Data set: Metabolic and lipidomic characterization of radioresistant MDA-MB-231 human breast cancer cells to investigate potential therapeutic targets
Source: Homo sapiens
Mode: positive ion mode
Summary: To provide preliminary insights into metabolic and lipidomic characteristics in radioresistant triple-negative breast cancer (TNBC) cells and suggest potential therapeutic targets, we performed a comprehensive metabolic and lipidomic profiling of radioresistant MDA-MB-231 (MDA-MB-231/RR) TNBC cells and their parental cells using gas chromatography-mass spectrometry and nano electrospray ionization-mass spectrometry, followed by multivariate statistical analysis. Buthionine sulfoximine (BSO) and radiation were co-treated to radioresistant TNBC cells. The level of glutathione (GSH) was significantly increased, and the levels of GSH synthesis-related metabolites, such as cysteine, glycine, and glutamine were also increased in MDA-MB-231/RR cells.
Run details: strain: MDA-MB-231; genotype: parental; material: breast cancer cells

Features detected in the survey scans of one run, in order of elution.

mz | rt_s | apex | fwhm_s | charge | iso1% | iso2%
734.7 | 94 | 2.5e4 | 1 | 1 | 69 | -
812.7 | 94 | 1.6e4 | 8 | - | - | -
766.4 | 94 | 1.5e4 | 9 | - | - | -
808.5 | 95 | 2.3e4 | 17 | - | - | -
624.7 | 95 | 2.2e4 | 6 | - | - | -
833.1 | 95 | 2.1e4 | 3 | - | - | -
719.9 | 95 | 2.0e4 | 3 | - | - | -
615.7 | 95 | 1.7e4 | 0 | - | - | -
633.0 | 95 | 1.5e4 | 1 | - | - | -
807.3 | 95 | 1.5e4 | 6 | - | - | -
606.7 | 95 | 1.5e4 | 4 | - | - | -
832.1 | 95 | 1.8e4 | 4 | - | - | -
773.0 | 95 | 1.6e4 | 2 | - | - | -
616.0 | 95 | 1.6e4 | 4 | - | - | -
1099.4 | 95 | 1.5e4 | 2 | - | - | -
718.8 | 95 | 1.5e4 | 1 | - | - | -
585.2 | 95 | 2.4e4 | 5 | - | - | -
706.5 | 95 | 2.3e4 | 5 | 1 | 61 | -
762.9 | 95 | 2.3e4 | 2 | - | - | -
834.1 | 95 | 2.1e4 | 16 | - | - | -
776.0 | 95 | 1.8e4 | 16 | - | - | -
1038.3 | 95 | 1.7e4 | 3 | - | - | -
566.5 | 95 | 1.5e4 | 4 | - | - | -
1041.0 | 95 | 1.5e4 | 1 | - | - | -
599.0 | 95 | 1.5e4 | 2 | - | - | -
985.6 | 95 | 1.4e4 | 3 | - | - | -
608.4 | 95 | 2.7e4 | 3 | - | - | -
1009.4 | 95 | 2.7e4 | 7 | - | - | -
817.2 | 95 | 2.5e4 | 2 | - | - | -
834.9 | 95 | 1.9e4 | 6 | - | - | -
783.1 | 95 | 1.7e4 | 7 | - | - | -
1041.3 | 95 | 1.5e4 | 3 | - | - | -
831.5 | 95 | 1.4e4 | 1 | - | - | -
627.3 | 95 | 2.0e4 | 2 | - | - | -
533.2 | 95 | 1.5e4 | 2 | - | - | -
579.3 | 95 | 2.7e4 | 4 | - | - | -
718.6 | 95 | 2.2e4 | 2 | - | - | -
821.1 | 95 | 1.9e4 | 8 | - | - | -
775.5 | 95 | 1.8e4 | 7 | - | - | -
681.2 | 95 | 1.5e4 | 0 | - | - | -
